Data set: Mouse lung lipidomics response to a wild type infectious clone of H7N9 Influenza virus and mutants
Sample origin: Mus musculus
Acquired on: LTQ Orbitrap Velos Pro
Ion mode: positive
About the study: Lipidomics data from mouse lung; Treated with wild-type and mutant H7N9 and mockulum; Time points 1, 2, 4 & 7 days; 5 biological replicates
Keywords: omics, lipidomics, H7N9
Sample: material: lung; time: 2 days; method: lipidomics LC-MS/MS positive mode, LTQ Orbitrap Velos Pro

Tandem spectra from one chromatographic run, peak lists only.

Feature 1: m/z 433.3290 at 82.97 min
127.0341/65.4; 141.0881/69.0; 148.9918/20.0; 208.9327/6.2; 210.9612/5.0; 275.1039/100.0; 289.1664/85.0; 293.1502/30.1; 307.2006/34.6; 318.9314/9.1; 320.8971/59.2; 322.9181/42.8; 345.3166/5.1; 373.1374/5.0; 414.3841/5.7; 415.3849/17.2; 416.3877/7.7

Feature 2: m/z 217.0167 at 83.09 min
115.1233/4.7; 125.0276/5.2; 129.0924/6.1; 130.0418/4.8; 135.1426/10.0; 143.1479/5.8; 155.0087/46.4; 155.9866/8.2; 157.1262/100.0; 158.0225/29.4; 173.1057/61.6; 174.0800/6.3; 175.1672/28.2; 176.0092/44.9; 185.2243/6.6; 189.1979/6.7; 199.1506/76.5; 200.1374/13.7

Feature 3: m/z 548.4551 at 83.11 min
253.0478/8.6; 305.1410/15.5; 306.2166/15.5; 418.2912/22.1; 448.4316/15.1; 449.4230/43.4; 474.3460/12.3; 475.4966/16.2; 487.6674/8.8; 488.3788/39.2; 489.3352/14.8; 490.4682/23.7; 491.4857/11.3; 503.5607/15.0; 513.3261/16.5; 529.5872/14.5; 530.5026/100.0; 531.4800/60.7

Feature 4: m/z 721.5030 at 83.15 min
184.0722/100.0; 185.0753/10.5

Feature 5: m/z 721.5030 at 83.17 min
184.0152/42.0; 267.2377/15.4; 327.1874/16.3; 485.3893/14.9; 531.4989/15.0; 533.4344/14.9; 578.6290/18.3; 589.5968/23.1; 591.3953/16.1; 623.6088/16.8; 647.5376/39.7; 661.5516/98.1; 663.5017/20.4; 676.8885/24.7; 689.3879/23.0; 702.8345/24.3; 703.7799/100.0; 704.6954/22.6

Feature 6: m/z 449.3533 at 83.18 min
95.0857/3.9; 97.1010/4.4; 100.1121/4.6; 101.9245/3.7; 109.1008/9.8; 121.0996/4.6; 123.0802/5.3; 123.1164/8.3; 149.0227/8.3; 229.9549/4.2; 262.0122/3.5; 361.2699/3.6; 361.3001/3.4; 373.1369/3.7; 431.3313/5.2; 449.3568/100.0

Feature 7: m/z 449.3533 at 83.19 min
85.0993/24.1; 141.0977/65.3; 142.0973/56.7; 143.0998/14.8; 289.1310/41.8; 290.1766/100.0; 291.1626/94.8; 307.1583/11.1; 308.1809/27.6; 309.2267/30.9; 361.3210/8.1; 389.2581/23.6; 391.3994/15.6; 413.3998/8.1; 430.3990/6.8; 431.4043/77.4; 432.4216/14.2; 433.1657/9.7

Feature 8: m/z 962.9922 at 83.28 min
311.1701/20.5; 486.3771/7.7; 663.4894/7.1; 683.5269/7.3; 716.8083/13.4; 769.0638/14.0; 793.2493/6.8; 839.3713/7.0; 900.4707/7.2; 902.7139/21.4; 903.7194/11.7; 904.8030/30.4; 918.8638/6.8; 919.9724/15.3; 928.0153/21.3; 944.7717/24.9; 945.8995/100.0; 946.7444/8.7

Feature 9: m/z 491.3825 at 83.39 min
291.1842/5.1; 329.1736/6.8; 333.2461/4.6; 391.4118/11.8; 392.3589/7.4; 403.3683/18.5; 417.3185/7.2; 431.2158/24.5; 433.2719/19.8; 435.3140/11.9; 445.4379/6.5; 446.4776/9.6; 449.9708/10.7; 455.3147/15.8; 463.3531/5.2; 473.3754/100.0; 474.2547/10.2; 475.2350/4.8

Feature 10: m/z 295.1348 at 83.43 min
123.1204/8.3; 137.0742/4.5; 149.1534/7.6; 207.1340/8.6; 221.1894/5.3; 235.0763/11.2; 236.0741/4.5; 237.0804/100.0; 238.0145/4.2; 239.2055/6.9; 249.2134/9.1; 253.2758/6.2; 259.1619/9.9; 277.1996/87.3; 278.2047/7.3

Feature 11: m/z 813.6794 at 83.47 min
183.9737/100.0; 628.6517/20.9; 728.6215/4.2; 753.5702/7.6; 754.7329/6.2; 794.8320/5.4; 795.7267/40.0

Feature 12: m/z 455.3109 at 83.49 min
251.1304/5.7; 267.1282/4.5; 295.1971/5.0; 309.1765/3.7; 315.2522/10.4; 323.0995/6.9; 325.2577/7.2; 329.1120/9.3; 367.1276/5.2; 381.2558/7.2; 395.2126/15.5; 397.2912/7.4; 399.2185/4.6; 410.3601/5.8; 436.2420/4.4; 437.2859/35.6; 438.3329/11.4; 455.3150/100.0

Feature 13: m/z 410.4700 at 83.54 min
216.9734/72.9; 278.2645/5.5; 280.2228/7.6; 310.2332/5.5; 311.2718/9.5; 325.2033/6.1; 336.2666/6.1; 350.2438/32.8; 351.2007/15.3; 352.2409/12.2; 353.2280/8.0; 364.3757/5.6; 365.2750/7.7; 369.1683/6.6; 374.3379/14.2; 375.3096/9.5; 392.3317/100.0; 393.3331/60.5

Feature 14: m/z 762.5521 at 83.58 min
100.1117/94.9; 184.0722/100.0; 185.0760/4.0; 495.2633/7.2; 551.3247/13.1; 607.3865/10.6

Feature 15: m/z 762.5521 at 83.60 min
183.9510/24.6; 607.4315/10.1; 663.4740/100.0; 744.6598/7.7; 745.7458/4.6

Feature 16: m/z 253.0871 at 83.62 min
168.9211/6.4; 179.0856/5.7; 193.0794/14.4; 195.0526/19.1; 197.1357/5.1; 207.1635/10.2; 209.9850/6.4; 211.0272/100.0; 217.1675/18.3; 235.1220/55.6

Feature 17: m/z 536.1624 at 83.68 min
100.1118/5.3; 149.0442/55.2; 167.0546/12.9; 221.0832/11.7; 223.0624/9.6; 239.0938/6.5; 281.0500/74.4; 299.0605/100.0; 326.9641/6.1; 341.0166/8.4; 344.9746/22.1; 359.0272/15.2; 415.0349/46.0; 417.8561/8.8; 476.8684/10.8

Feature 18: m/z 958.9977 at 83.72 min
685.7144/11.6; 736.3784/11.2; 840.3218/13.0; 841.2300/13.7; 857.0125/19.5; 873.9233/12.2; 884.7369/23.7; 898.1808/14.7; 898.8011/55.2; 899.7125/24.8; 900.9438/75.2; 901.9612/16.5; 912.9991/11.1; 917.0542/10.9; 928.8315/16.5; 940.9253/100.0; 941.9359/42.2; 950.3835/11.3

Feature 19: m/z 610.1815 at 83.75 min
100.1118/5.7; 149.0441/43.6; 167.0544/9.2; 221.0831/55.8; 225.0420/5.6; 239.0936/28.2; 266.9977/16.0; 268.9777/5.8; 281.0497/31.7; 283.2615/25.9; 285.0083/100.0; 299.0604/40.7; 311.2929/4.8; 344.9748/14.7; 355.0681/85.3; 400.9826/28.5; 415.0338/6.6; 418.9930/15.7

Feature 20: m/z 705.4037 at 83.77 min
100.1124/6.8; 123.0405/7.5; 129.9480/4.6; 135.8212/5.1; 137.0575/8.5; 181.0828/6.4; 184.0722/58.6; 197.0761/4.6; 255.1203/7.8; 259.0634/100.0; 387.1926/4.8; 395.7991/4.7; 417.2486/5.2; 453.2133/12.1; 469.3266/25.3; 512.9056/6.1; 542.6119/4.9; 579.3574/20.1

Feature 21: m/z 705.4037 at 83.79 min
184.1180/6.3; 259.0384/57.9; 469.3696/100.0; 559.4973/4.1; 579.4541/9.7; 645.4807/14.8; 686.9143/9.7; 687.6517/19.7

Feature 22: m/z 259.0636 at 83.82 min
115.1006/5.4; 123.0857/11.2; 147.1422/6.2; 149.0983/6.6; 151.1493/16.6; 153.1095/7.2; 157.0435/21.8; 173.1614/9.4; 199.1717/14.5; 200.1717/7.7; 213.2101/5.7; 216.2552/7.1; 217.1899/46.7; 224.1221/9.7; 227.2187/9.8; 231.2601/8.8; 241.2289/100.0; 242.0799/32.0

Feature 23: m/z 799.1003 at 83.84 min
184.0704/35.6; 429.1322/13.0; 547.5014/15.3; 553.6210/12.9; 594.9839/13.6; 657.7209/23.0; 675.5286/15.2; 711.8230/16.9; 738.9851/19.8; 739.6760/99.7; 740.6614/72.8; 741.7540/25.3; 754.6818/12.2; 755.6656/64.2; 756.6425/21.5; 780.8313/81.3; 781.7526/100.0; 782.6586/14.8

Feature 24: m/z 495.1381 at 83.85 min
259.0636/100.0; 327.0766/5.1; 383.1387/18.8; 439.2011/28.5

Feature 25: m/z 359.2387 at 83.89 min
123.0203/12.8; 137.0603/7.6; 197.0897/6.6; 211.0729/6.5; 213.1928/9.0; 231.1091/6.2; 253.0439/5.5; 256.2070/6.0; 271.0862/11.0; 285.2309/15.7; 299.1720/33.1; 303.2343/9.6; 313.2586/7.5; 314.1990/13.3; 317.2287/6.7; 341.3301/100.0; 342.2378/18.8; 343.1395/6.6

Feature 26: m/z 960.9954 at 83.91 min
491.2808/5.3; 584.5046/4.5; 639.6334/4.9; 697.6754/4.5; 756.3857/10.0; 798.6830/6.5; 827.7378/6.0; 842.7371/4.4; 873.1672/13.6; 886.8076/5.4; 900.8003/16.9; 901.7747/9.4; 902.9320/24.3; 903.8329/8.1; 925.8737/46.3; 943.0668/25.6; 943.8950/100.0; 945.6125/4.4

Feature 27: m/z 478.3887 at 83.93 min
418.3237/7.0; 433.2896/100.0; 460.3725/19.3; 461.3656/9.9

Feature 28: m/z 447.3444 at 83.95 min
85.0884/19.1; 99.0873/14.4; 141.0963/71.4; 149.0107/7.0; 289.1029/100.0; 307.1815/32.6

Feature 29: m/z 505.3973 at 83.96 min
281.1151/6.3; 282.2275/6.2; 311.2483/8.3; 317.2844/6.7; 343.1549/7.7; 355.0590/5.8; 361.4117/5.8; 416.7719/9.7; 431.3123/19.7; 445.4609/32.4; 446.8909/27.3; 459.4711/9.9; 463.2844/7.1; 469.5069/21.2; 486.7484/18.9; 487.4924/100.0; 488.5005/28.8; 497.0770/13.0

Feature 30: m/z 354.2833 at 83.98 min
103.0601/100.0; 175.0311/69.4; 337.2282/29.5

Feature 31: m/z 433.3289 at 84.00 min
85.0937/34.3; 99.0938/16.8; 127.0602/56.6; 141.0341/65.7; 148.9521/21.4; 210.8087/7.1; 275.0607/88.9; 289.0497/100.0; 293.0923/30.1; 307.2522/25.3; 318.9044/9.2; 320.9002/50.2; 322.8567/41.6; 373.2526/4.4; 414.4848/4.1; 415.3424/23.8; 416.2551/6.7; 433.3267/8.3

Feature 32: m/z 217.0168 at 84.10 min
110.9983/12.5; 115.1495/7.8; 118.0993/5.4; 119.1347/5.8; 129.0133/9.6; 141.1876/6.4; 147.1808/12.9; 155.1320/78.5; 157.0499/96.0; 158.1379/24.0; 161.1683/14.7; 173.0651/100.0; 175.0545/44.7; 175.9204/59.3; 176.9149/10.4; 185.1601/8.9; 199.2042/85.2; 200.1140/27.5

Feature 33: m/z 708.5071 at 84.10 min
100.1117/4.2; 184.0723/16.5; 185.0757/4.5; 430.7928/4.4; 448.8033/17.3; 495.2632/63.5; 514.8860/33.5; 516.9029/12.0; 532.8957/10.1; 540.8829/13.7; 542.8809/13.6; 550.9084/6.6; 551.3253/100.0; 558.9466/10.0; 607.3876/64.4; 622.8033/20.6; 663.4514/16.0

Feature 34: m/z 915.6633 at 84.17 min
469.3914/100.0; 855.8396/4.4; 897.2610/8.7; 898.0326/14.9; 898.9358/5.2

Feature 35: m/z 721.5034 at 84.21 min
183.9420/32.7; 465.2419/24.8; 475.4489/13.3; 485.1887/14.9; 517.4685/17.8; 533.3448/18.5; 547.4612/16.6; 589.5438/17.2; 591.3799/18.1; 623.5789/30.0; 633.6146/19.8; 647.5251/21.4; 661.5312/100.0; 663.4630/23.2; 664.6952/14.7; 685.5522/20.6; 703.5471/83.5; 704.5939/19.7

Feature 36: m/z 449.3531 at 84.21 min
100.1117/7.3; 107.0850/4.2; 109.1012/12.5; 123.1156/8.0; 137.1316/6.4; 149.0223/8.4; 150.0263/9.5; 194.8947/3.7; 210.9167/4.1; 232.2572/3.9; 261.9735/3.8; 387.3141/5.0; 403.3577/5.2; 407.3733/3.8; 417.1278/3.8; 431.3110/8.6; 431.3660/7.0; 449.3568/100.0

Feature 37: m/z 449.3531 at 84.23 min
86.0980/13.2; 99.0813/19.1; 141.0409/65.0; 142.0403/58.7; 143.1081/17.0; 149.0599/12.8; 289.0758/53.9; 290.0940/98.2; 291.1231/100.0; 307.1260/10.0; 308.1472/20.7; 309.2275/43.4; 361.3047/10.7; 389.3237/34.7; 413.3813/10.7; 431.3752/79.9; 432.2445/15.6; 433.1812/12.1

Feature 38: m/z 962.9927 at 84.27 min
678.5216/10.8; 683.6487/9.3; 788.8674/9.3; 804.0645/10.3; 814.6670/13.1; 854.7855/9.1; 874.8879/14.7; 878.1367/12.4; 900.4365/13.8; 902.8621/47.6; 903.6562/13.4; 904.4749/13.1; 905.1177/33.9; 917.2676/11.6; 927.0425/28.4; 927.9216/77.6; 945.0814/98.3; 945.9222/100.0

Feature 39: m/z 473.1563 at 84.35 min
103.0749/19.7; 116.9674/17.4; 123.0414/4.3; 181.0830/4.2; 195.0347/100.0; 209.0759/7.1; 237.0815/35.0; 255.1199/6.5; 267.1191/8.2; 296.9399/9.7; 361.1550/8.0; 417.2176/15.1

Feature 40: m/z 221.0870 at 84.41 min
102.9520/1.3; 104.9676/3.1; 116.9675/2.1; 118.9832/32.7; 132.9986/2.0; 160.9258/2.0; 161.0298/28.8; 179.0403/8.1; 221.0867/100.0

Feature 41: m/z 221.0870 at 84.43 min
133.1294/5.9; 135.1122/5.8; 147.1308/6.6; 151.1409/11.3; 161.0485/40.3; 162.0340/4.3; 163.1631/15.1; 165.1888/8.7; 166.1507/4.3; 177.1048/18.9; 179.1325/17.3; 185.1882/8.7; 193.2210/6.9; 203.1014/100.0

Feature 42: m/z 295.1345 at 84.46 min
123.0936/8.6; 149.0283/9.6; 169.1083/4.9; 177.1535/5.5; 207.2164/7.2; 217.1826/5.3; 221.1463/6.3; 235.0473/17.0; 237.0309/100.0; 239.2060/5.6; 249.1614/10.0; 253.1738/10.1; 259.1989/13.2; 263.1530/5.4; 267.2108/5.2; 276.3351/6.6; 277.1794/90.2; 278.2461/10.4

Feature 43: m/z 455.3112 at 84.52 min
193.0589/12.4; 209.0800/22.9; 267.1364/26.5; 307.2700/17.3; 315.2298/19.6; 323.1690/21.5; 325.2429/25.9; 329.2122/24.5; 367.2530/18.1; 381.2708/21.3; 394.7368/11.7; 395.3846/46.2; 397.2127/19.2; 399.3026/13.5; 419.2691/20.7; 436.2703/10.6; 437.3326/100.0; 438.3649/53.7

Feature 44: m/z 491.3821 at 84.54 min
329.2508/9.6; 333.2036/5.6; 392.3336/6.2; 403.3030/30.8; 417.3474/14.6; 431.3171/34.1; 433.3937/21.2; 435.2402/11.7; 445.4690/7.0; 446.3385/5.5; 449.3777/6.5; 450.1393/14.6; 455.4024/12.7; 456.4557/6.2; 472.5652/5.7; 473.4623/100.0; 474.4744/20.9; 482.9156/14.7

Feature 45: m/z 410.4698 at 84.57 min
123.0524/5.7; 216.9550/45.5; 237.1552/6.1; 295.1437/5.0; 296.2574/5.0; 325.1901/5.7; 336.2298/4.9; 347.3348/6.1; 350.2778/20.7; 351.2227/7.6; 352.2016/8.6; 364.3150/6.8; 365.4305/7.4; 369.2153/8.6; 374.4273/13.0; 375.3769/6.1; 392.2907/100.0; 393.2298/45.5

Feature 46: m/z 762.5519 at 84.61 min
100.1118/94.3; 184.0724/100.0; 185.0762/4.6; 495.2635/7.1; 551.3254/13.6; 607.3885/9.3

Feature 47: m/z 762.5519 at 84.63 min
184.0206/21.4; 607.4160/10.3; 663.4789/100.0; 744.6876/7.4; 745.7849/4.0

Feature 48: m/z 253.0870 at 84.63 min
100.1118/7.6; 108.9261/90.0; 109.1007/5.0; 116.9675/9.9; 126.9366/16.8; 132.9623/25.3; 149.1316/4.1; 150.9728/6.1; 168.9831/100.0; 179.0669/5.2; 195.0350/4.6; 195.0999/4.3; 211.0298/17.2

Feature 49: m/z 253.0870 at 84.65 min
151.0727/4.4; 168.9686/10.3; 179.1189/7.5; 193.0045/13.6; 195.0139/14.8; 197.0951/7.2; 207.1628/9.0; 210.9825/100.0; 217.2590/11.9; 235.2169/58.7

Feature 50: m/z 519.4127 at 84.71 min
255.1456/9.3; 313.3159/7.1; 327.3560/8.0; 371.2043/8.4; 375.4073/7.7; 431.4968/7.9; 445.4170/17.5; 457.4653/8.1; 459.3846/31.0; 460.8331/10.4; 461.4875/17.6; 473.4247/7.3; 474.4336/13.4; 475.4634/9.5; 483.6680/9.2; 501.4259/100.0; 502.4547/15.9; 503.2346/7.1

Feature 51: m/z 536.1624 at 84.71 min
100.1118/4.2; 149.0442/50.4; 167.0546/12.9; 221.0833/10.9; 223.0625/8.3; 225.0421/4.1; 239.0936/6.4; 281.0500/71.1; 299.0605/100.0; 326.9643/5.0; 341.0164/9.6; 344.9747/24.5; 359.0270/14.9; 415.0349/43.0; 417.8561/9.7; 476.8687/11.4

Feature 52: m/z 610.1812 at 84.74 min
149.0441/18.1; 221.0833/27.5; 239.0935/13.6; 281.0499/14.9; 283.2618/10.0; 285.0082/31.3; 299.0604/19.7; 344.9751/5.5; 355.0681/100.0; 400.9829/11.0; 415.0342/9.6; 418.9930/7.4

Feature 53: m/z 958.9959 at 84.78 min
319.1139/13.4; 582.4406/13.3; 754.8102/16.3; 765.0292/15.1; 797.6146/18.3; 812.9421/16.2; 838.8866/15.0; 840.5035/21.7; 844.7483/17.6; 876.6124/14.9; 899.0078/70.6; 901.0446/62.9; 914.0186/32.1; 914.8555/32.6; 924.2872/23.8; 939.1736/12.7; 940.9792/100.0; 941.8763/55.7

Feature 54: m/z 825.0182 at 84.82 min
184.0297/6.1; 523.5621/6.5; 537.5652/10.2; 550.4419/4.1; 551.5358/55.8; 565.4694/14.5; 579.6478/6.1; 631.0285/58.7; 683.7307/7.5; 764.5920/12.8; 765.6495/61.5; 766.8485/100.0; 767.8514/5.4; 789.8484/6.0; 806.7753/19.8; 807.7186/17.2

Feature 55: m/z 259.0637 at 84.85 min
135.0303/10.2; 147.1160/10.6; 149.0437/18.5; 156.9442/45.4; 171.1079/10.0; 177.1768/17.9; 185.1244/34.1; 197.9807/8.8; 199.1431/42.7; 201.1649/23.5; 211.0801/8.9; 213.1055/12.9; 216.1299/10.3; 217.0693/80.3; 230.2579/11.8; 240.2795/12.8; 241.1834/100.0; 242.1501/44.2

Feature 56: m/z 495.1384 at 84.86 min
259.0635/100.0; 383.1386/12.8; 439.2011/23.3

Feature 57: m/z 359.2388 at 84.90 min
123.1419/24.1; 179.1690/11.4; 197.1342/11.6; 211.0584/14.3; 237.2004/8.5; 247.3087/11.3; 255.2440/9.8; 271.2634/23.2; 285.1686/12.5; 299.1651/54.0; 300.1481/9.0; 301.1061/12.7; 313.2755/30.2; 314.2782/23.5; 316.9996/24.6; 323.2437/9.9; 341.2696/100.0; 342.3309/37.0

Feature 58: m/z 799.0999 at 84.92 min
183.9287/20.0; 429.1899/19.1; 524.4577/28.7; 605.1187/18.4; 667.4523/25.0; 710.0579/17.5; 711.6542/25.4; 725.6426/17.5; 739.1078/44.8; 739.7711/83.9; 740.7783/40.6; 741.8379/35.0; 755.6277/46.6; 756.6097/17.2; 765.0105/19.4; 780.6985/85.6; 781.6880/100.0; 782.7780/23.5

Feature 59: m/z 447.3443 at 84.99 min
85.1215/16.8; 99.0468/15.4; 141.0833/72.8; 148.9344/6.5; 289.0905/100.0; 307.1446/35.5

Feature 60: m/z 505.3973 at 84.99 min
255.1818/6.1; 269.3029/8.0; 305.3686/5.7; 311.0876/10.0; 332.2130/5.9; 343.1443/5.5; 375.3200/8.9; 391.3137/7.8; 401.1956/5.9; 405.2415/6.6; 417.2125/6.8; 445.4461/17.3; 447.2656/20.9; 460.4045/18.0; 487.4272/100.0; 488.5468/15.5; 495.9970/6.0; 496.9662/6.4
